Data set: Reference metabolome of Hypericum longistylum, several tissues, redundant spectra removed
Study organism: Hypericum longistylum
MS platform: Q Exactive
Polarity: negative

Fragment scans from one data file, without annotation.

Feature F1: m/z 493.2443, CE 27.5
strong (>30%): 85.0660 111.0454 193.0872 417.2284 459.2390 493.2390
medium (5-30%): 57.0345 83.0503 87.0453 95.0502 97.0659 107.0496 109.0655 123.0456 123.0817 125.0605 135.0818 153.0923 165.0559 165.0922 179.0715 191.1069 205.1216 207.1012 209.1169 212.0691 219.1013 233.1180 235.0977 247.0952 291.1591 293.1741 337.1654 418.2275 460.2441 461.2166

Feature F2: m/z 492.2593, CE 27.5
strong (>30%): 61.9883
weak (<5%): 235.0969 348.1907

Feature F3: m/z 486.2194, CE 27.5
strong (>30%): 61.9883

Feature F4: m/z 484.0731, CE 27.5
strong (>30%): 258.0170 301.0354 331.0459 421.0777
medium (5-30%): 191.0562 205.0867 249.1132 259.0239 271.0250 272.0315 273.0401 302.0388 313.0356 332.0490 422.0818
weak (<5%): 71.0532 176.0476 177.0923 285.0406 467.1548

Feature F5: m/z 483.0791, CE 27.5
strong (>30%): 88.9881
medium (5-30%): 60.9931 75.0088 191.0561 243.1238 244.1271 320.1433 321.1449
weak (<5%): 261.0401 319.1398

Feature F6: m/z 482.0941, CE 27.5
strong (>30%): 61.9883
medium (5-30%): 135.0456 177.0920 275.1641 276.1686
weak (<5%): 93.0347 134.0377 176.0843 178.0270 274.1572

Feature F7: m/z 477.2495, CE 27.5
strong (>30%): 87.0452 477.2452
medium (5-30%): 125.0608 139.0404 166.0273 167.0351 235.0974 236.1046 245.0819 301.0352 303.1237 305.1393 321.1353 391.1758 445.2219
weak (<5%): 57.0345 111.0452 137.0239 138.0317 168.0430 209.0457 221.0806 233.1162 237.0761 251.1273 264.0977 304.1275 306.1088 306.1449 329.1771 357.1684 372.1946 373.1989 375.1812 417.2253 460.2414

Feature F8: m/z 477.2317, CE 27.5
strong (>30%): 205.0507 413.2334 477.2342
medium (5-30%): 111.0452 178.0637 206.0580 207.0655 219.0662 344.1628 345.1705 414.2371 445.2229
weak (<5%): 151.0402 177.0194 177.0560 305.1396

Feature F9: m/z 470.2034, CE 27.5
strong (>30%): 61.9883

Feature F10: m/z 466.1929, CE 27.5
strong (>30%): 61.9883
weak (<5%): 191.0563 275.0926

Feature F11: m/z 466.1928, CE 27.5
strong (>30%): 61.9883

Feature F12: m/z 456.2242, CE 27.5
strong (>30%): 61.9883 393.2283
medium (5-30%): 317.1758 375.2177 394.2321
weak (<5%): 125.0611 137.0975 233.1178 376.2218

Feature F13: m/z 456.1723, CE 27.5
strong (>30%): 61.9883

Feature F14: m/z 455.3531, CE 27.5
strong (>30%): 455.3528

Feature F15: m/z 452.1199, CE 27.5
strong (>30%): 61.9883

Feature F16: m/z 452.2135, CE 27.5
strong (>30%): 61.9883
weak (<5%): 151.0039 152.0071

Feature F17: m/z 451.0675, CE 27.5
strong (>30%): 96.9602 191.0562
medium (5-30%): 289.0718 353.0878
weak (<5%): 85.0296 137.0244 192.0599 245.0822

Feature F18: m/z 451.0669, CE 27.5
strong (>30%): 96.9603 191.0564
medium (5-30%): 85.0296 135.0455 179.0352 353.0880
weak (<5%): 192.0601

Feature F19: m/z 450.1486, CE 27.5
strong (>30%): 191.0562 192.0597
medium (5-30%): 61.9883 85.0296 187.0765 188.0800 257.0817 258.0851 450.1531
weak (<5%): 59.0133 93.0347 193.0608 276.0958

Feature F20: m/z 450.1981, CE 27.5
strong (>30%): 61.9883
medium (5-30%): 125.0247 260.0644 270.0489
weak (<5%): 59.0138 126.0280 276.0960 288.0597

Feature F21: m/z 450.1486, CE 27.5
strong (>30%): 191.0562 192.0597
medium (5-30%): 61.9883 85.0296 187.0765 188.0800 257.0817 258.0851 450.1531
weak (<5%): 59.0133 93.0347 193.0608 276.0958

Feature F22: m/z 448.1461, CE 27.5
strong (>30%): 61.9883 223.0976
medium (5-30%): 179.1080 247.0975 385.1506

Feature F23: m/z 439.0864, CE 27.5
strong (>30%): 78.9591 96.9603 96.9697

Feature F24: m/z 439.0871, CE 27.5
strong (>30%): 78.9591 96.9602 96.9697

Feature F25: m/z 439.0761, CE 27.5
strong (>30%): 96.9603 96.9697
medium (5-30%): 78.9591

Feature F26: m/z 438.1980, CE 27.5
strong (>30%): 61.9883

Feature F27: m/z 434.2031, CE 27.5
strong (>30%): 61.9883
medium (5-30%): 59.0138 167.0352 273.0766 341.0669
weak (<5%): 123.0455 286.0421 287.0435 288.0486

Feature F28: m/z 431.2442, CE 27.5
strong (>30%): 223.0613 431.2416
medium (5-30%): 151.0403 193.0508 194.0585 205.0507 224.0683 359.2223
weak (<5%): 57.0343 59.0135 123.0449 138.0321 139.0395 152.0459 165.0554 177.0194 178.0637 179.0342 180.0427 195.0629 206.0579 207.0662 207.1015 219.0666 237.0759 305.1378 344.1610 357.2406 362.2078 401.2339 413.2332

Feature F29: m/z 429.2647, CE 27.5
strong (>30%): 221.0819 429.2685
medium (5-30%): 111.0453 208.0741 219.0663 222.0883 233.0819 234.0897 289.1445 303.1599 360.1942
weak (<5%): 69.8903 85.0660 97.0661 111.0818 151.0405 166.0273 191.0351 191.1082 193.0872 203.0719 206.0950 247.0983 261.1130 290.1488 361.1993 385.2753

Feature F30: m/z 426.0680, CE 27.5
strong (>30%): 61.9883 331.0459
medium (5-30%): 59.0138 151.0040 178.9988 265.1078 271.0247 299.0198 300.0273
weak (<5%): 221.0449 221.1185 222.0488 332.0500
